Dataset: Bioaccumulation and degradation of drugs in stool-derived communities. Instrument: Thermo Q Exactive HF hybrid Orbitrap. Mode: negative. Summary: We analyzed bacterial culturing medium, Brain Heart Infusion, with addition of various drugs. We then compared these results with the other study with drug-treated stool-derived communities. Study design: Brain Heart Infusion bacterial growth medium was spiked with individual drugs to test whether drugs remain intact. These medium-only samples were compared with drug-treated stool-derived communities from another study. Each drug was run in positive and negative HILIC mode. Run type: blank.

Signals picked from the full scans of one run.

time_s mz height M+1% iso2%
87 145.9229 7.2e4 - -
87 177.9026 5.7e4 - -
87 235.0199 4.8e4 - -
87 375.0279 4.4e4 - -
87 449.0436 4.0e4 - -
87 134.8939 2.8e4 - -
87 61.9784 2.5e4 - -
87 118.9260 2.2e4 - -
87 213.8795 8.0e4 - -
87 301.0482 4.3e4 - -
87 325.0114 4.3e4 - -
87 243.0065 3.8e4 - -
87 140.9962 3.7e4 - -
87 225.0154 3.5e4 - -
87 379.0220 3.4e4 - -
87 363.0093 3.2e4 - -
87 77.0035 3.2e4 - -
87 197.0025 2.9e4 - -
87 252.9941 2.7e4 - -
88 190.9932 5.1e4 - -
88 401.0420 4.5e4 - -
88 433.0486 3.5e4 - -
88 242.9071 3.3e4 - -
88 82.0402 2.9e4 - -
88 393.0189 3.5e4 - -
88 349.0302 3.4e4 - -
88 423.0086 2.4e4 - -
88 213.0150 6.9e4 - -
88 113.9254 5.5e4 - -
88 427.0409 4.0e4 - -
88 215.0509 4.0e4 - -
88 267.0262 3.7e4 - -
88 325.0305 3.6e4 - -
88 150.0012 3.3e4 - -
88 391.0017 3.0e4 - -
88 132.9900 2.8e4 - -
89 325.1844 2.1e5 - -
89 180.9725 1.1e5 - -
89 101.9329 1.0e5 - -
89 221.0817 4.7e4 - -
89 299.0773 4.2e4 - -
89 296.9988 3.4e4 - -
89 425.0251 2.9e4 - -
89 369.0357 6.0e4 - -
89 271.0015 5.3e4 - -
89 151.0006 4.4e4 - -
89 336.9930 4.0e4 - -
89 142.9919 3.4e4 - -
89 339.0270 3.3e4 - -
89 110.0239 3.0e4 - -
89 297.0172 4.4e4 - -
89 145.0075 4.0e4 - -
89 427.0220 3.9e4 - -
89 377.0242 3.8e4 - -
89 187.1083 3.7e4 - -
89 349.0493 3.6e4 - -
89 162.0166 3.4e4 - -
89 433.0124 3.4e4 - -
89 185.0815 3.1e4 - -
89 467.0343 3.1e4 - -
89 355.0035 2.9e4 - -
89 465.0184 2.7e4 - -
89 461.0439 2.6e4 - -
89 339.2001 1.1e5 37 -
89 162.9818 1.0e5 - -
89 276.9921 6.9e4 - -
89 263.0143 5.0e4 - -
89 399.0271 4.4e4 - -
89 233.0042 4.3e4 - -
89 351.0282 4.2e4 - -
89 206.9883 4.2e4 - -
89 261.0178 3.6e4 - -
89 152.0346 3.5e4 - -
89 320.9989 3.4e4 - -
89 153.0162 3.4e4 - -
89 196.0223 3.4e4 - -
89 451.0225 3.2e4 - -
89 164.0347 3.1e4 - -
89 200.0924 2.8e4 - -
89 415.0576 2.6e4 - -
89 184.0069 2.3e4 - -
90 311.1689 2.4e5 - -
90 247.0005 8.0e4 - -
90 182.9880 7.8e4 - -
90 437.0238 4.5e4 - -
90 185.0025 4.1e4 - -
90 164.9963 3.2e4 - -
90 359.0336 3.0e4 - -
90 285.0170 6.1e4 - -
90 265.0306 5.1e4 - -
90 238.9950 4.1e4 - -
90 219.0447 3.3e4 - -
90 409.0307 3.0e4 - -
90 275.0148 2.9e4 - -
90 483.0282 2.4e4 - -
90 269.0419 4.7e4 - -
90 326.1877 4.5e4 - -
90 367.0212 4.4e4 - -
90 190.9322 4.0e4 - -
90 334.9972 3.9e4 - -
90 419.0160 3.7e4 - -
90 147.0056 3.6e4 - -
90 139.0005 3.4e4 - -
90 365.0072 3.2e4 - -
90 333.0376 3.2e4 - -
90 122.9748 2.2e4 - -
91 297.1531 1.0e5 - -
91 312.1721 5.4e4 - -
91 297.0368 5.3e4 - -
91 433.0314 4.6e4 - -
91 231.0072 4.0e4 - -
91 357.0186 3.5e4 - -
91 316.8744 3.5e4 - -
91 431.0525 3.3e4 - -
91 353.0058 3.2e4 - -
91 453.0191 3.0e4 - -
91 212.9105 2.7e4 - -
91 217.0715 2.5e4 - -
91 124.9542 2.5e4 - -
91 237.0354 6.4e4 - -
91 251.0148 5.6e4 - -
91 417.0187 3.7e4 - -
91 465.0377 3.3e4 - -
91 333.0007 3.1e4 - -
91 195.0296 3.1e4 - -
91 242.1762 2.6e4 - -
91 185.0065 2.3e4 - -
92 112.9637 2.4e5 - -
92 319.2314 1.2e5 23 -
92 137.0236 8.6e4 - -
92 112.9890 6.6e4 - -
92 319.0211 4.7e4 - -
92 233.0242 4.2e4 - -
92 383.0346 4.1e4 - -
92 289.0289 4.0e4 - -
92 339.0272 3.9e4 - -
92 166.9956 3.7e4 - -
92 133.0074 3.3e4 - -
92 381.0366 3.0e4 - -
92 192.9925 3.7e4 - -
92 305.2158 2.2e5 18 -
92 292.2035 5.0e4 - -
92 254.9898 4.8e4 - -
92 345.0378 4.5e4 - -
92 361.0315 3.5e4 - -
93 327.8591 2.8e4 - -
93 163.0207 2.5e4 - -
93 249.0192 4.8e4 - -
93 387.0101 4.1e4 - -
93 401.0059 3.9e4 - -
93 252.9941 3.2e4 - -
93 125.0048 2.9e4 - -
93 194.0230 2.8e4 - -
93 477.0379 2.7e4 - -
93 379.0399 3.8e4 - -
93 293.0061 3.4e4 - -
93 242.9897 2.7e4 - -
93 327.0100 2.2e4 - -
94 173.0814 5.6e4 - -
94 401.0252 4.8e4 - -
94 361.0121 4.0e4 - -
94 397.0134 3.8e4 - -
94 296.9987 3.6e4 - -
94 325.0307 3.6e4 - -
94 411.0289 3.5e4 - -
94 377.0439 3.3e4 - -
94 389.0063 3.1e4 - -
94 421.0126 3.1e4 - -
94 167.0155 3.0e4 - -
94 449.0251 2.9e4 - -
94 180.0270 2.2e4 - -
94 114.9890 6.8e4 - -
94 278.1878 6.6e4 - -
94 221.0240 6.3e4 - -
94 229.0095 5.0e4 - -
94 461.0262 2.4e4 - -
94 137.0236 7.7e4 - -
94 219.0085 5.9e4 - -
94 189.0174 5.3e4 - -
94 368.9994 4.4e4 - -
94 182.0065 4.2e4 - -
94 463.0224 3.3e4 - -
94 333.0013 3.3e4 - -
94 395.0345 4.5e4 - -
94 157.0110 4.1e4 - -
94 293.0249 3.4e4 - -
94 238.9949 3.1e4 - -
94 479.0345 3.0e4 - -
95 286.9962 4.9e4 - -
95 359.0168 3.6e4 - -
95 248.9219 3.6e4 - -
95 187.0020 3.8e4 - -
95 391.0231 3.2e4 - -
95 215.0137 2.8e4 - -
95 169.0864 2.7e4 - -
95 209.0850 2.3e4 - -
95 253.0305 5.3e4 - -
95 423.0291 3.3e4 - -
95 329.0058 3.2e4 - -
95 108.0446 3.3e4 - -
